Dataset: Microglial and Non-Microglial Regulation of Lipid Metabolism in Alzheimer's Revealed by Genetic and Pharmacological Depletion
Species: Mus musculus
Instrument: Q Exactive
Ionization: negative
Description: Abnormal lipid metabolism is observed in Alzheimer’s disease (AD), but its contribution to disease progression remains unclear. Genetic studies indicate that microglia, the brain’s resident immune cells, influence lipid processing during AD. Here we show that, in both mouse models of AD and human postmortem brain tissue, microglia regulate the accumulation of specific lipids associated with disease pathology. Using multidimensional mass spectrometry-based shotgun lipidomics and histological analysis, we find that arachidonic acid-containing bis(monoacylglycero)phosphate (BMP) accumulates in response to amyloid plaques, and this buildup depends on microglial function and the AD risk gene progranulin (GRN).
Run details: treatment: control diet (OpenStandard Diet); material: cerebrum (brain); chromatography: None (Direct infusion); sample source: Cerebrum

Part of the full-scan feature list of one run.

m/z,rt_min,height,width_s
751.503,2.23,7.2e4,10
626.444,2.23,5.4e4,13
575.955,2.24,5.5e4,8
806.529,2.28,5.6e4,5
675.940,2.30,2.3e5,5
775.933,2.30,2.3e5,5
909.547,2.30,2.2e5,12
725.937,2.30,2.1e5,5
587.318,2.30,1.5e5,5
761.994,2.30,1.4e5,9
742.385,2.30,1.4e5,6
760.986,2.30,9.6e4,9
733.413,2.30,9.5e4,12
918.489,2.30,9.3e4,6
564.278,2.30,9.1e4,5
976.421,2.30,7.4e4,9
617.355,2.30,6.3e4,8
884.599,2.30,6.0e4,5
938.808,2.30,5.8e4,9
704.195,2.30,5.8e4,7
700.416,2.30,4.8e4,4
927.934,2.30,4.5e4,6
630.957,2.30,4.4e4,5
915.595,2.30,4.3e4,4
643.553,2.30,3.8e4,3
816.574,2.31,2.4e5,9
875.927,2.31,2.3e5,5
726.542,2.31,2.3e5,6
943.538,2.31,2.2e5,5
828.459,2.31,2.1e5,7
879.498,2.31,2.0e5,5
759.464,2.31,1.9e5,7
702.514,2.31,1.8e5,5
703.402,2.31,1.8e5,5
684.539,2.31,1.8e5,5
941.918,2.31,1.8e5,4
736.986,2.31,1.7e5,8
820.511,2.31,1.7e5,5
709.369,2.31,1.7e5,5
651.133,2.31,1.7e5,5
797.531,2.31,1.6e5,9
650.401,2.31,1.5e5,8
769.500,2.31,1.4e5,16
866.502,2.31,1.4e5,9
722.512,2.31,1.4e5,12
809.515,2.31,1.3e5,9
813.548,2.31,1.3e5,9
751.545,2.31,1.3e5,6
703.299,2.31,1.2e5,5
729.455,2.31,1.2e5,8
808.568,2.31,1.2e5,5
749.531,2.31,1.2e5,12
718.464,2.31,1.1e5,5
776.507,2.31,1.1e5,9
926.425,2.31,1.1e5,5
660.446,2.31,1.1e5,9
795.442,2.31,1.1e5,9
717.939,2.31,1.1e5,7
789.476,2.31,1.1e5,9
938.831,2.31,1.0e5,9
815.562,2.31,9.8e4,8
782.496,2.31,9.0e4,9
772.986,2.31,9.0e4,5
862.234,2.31,8.8e4,5
676.441,2.31,8.5e4,13
798.644,2.31,8.4e4,19
758.387,2.31,8.0e4,3
876.585,2.31,7.9e4,11
794.568,2.31,7.6e4,9
711.366,2.31,7.5e4,5
942.420,2.31,7.1e4,2
856.508,2.31,6.9e4,7
913.579,2.31,6.7e4,6
700.498,2.31,6.5e4,22
733.484,2.31,6.1e4,9
684.942,2.31,6.0e4,3
683.499,2.31,5.9e4,7
759.977,2.31,5.9e4,15
711.978,2.31,5.6e4,4
988.841,2.31,5.5e4,4
860.541,2.31,5.4e4,3
784.511,2.31,5.4e4,3
880.569,2.31,5.2e4,5
796.511,2.31,5.1e4,3
845.608,2.31,4.6e4,8
957.128,2.31,4.4e4,4
826.677,2.32,7.8e4,4
614.463,2.32,6.1e4,5
613.301,2.32,5.7e4,9
759.255,2.32,4.5e4,10
745.556,2.32,4.2e4,5
745.483,2.33,2.0e5,5
558.954,2.33,9.1e4,9
868.948,2.33,7.8e4,13
571.350,2.33,7.4e4,5
719.398,2.33,4.8e4,10
836.576,2.33,4.6e4,13
740.940,2.33,2.9e4,5
703.192,2.34,1.3e5,9
689.394,2.34,9.8e4,13
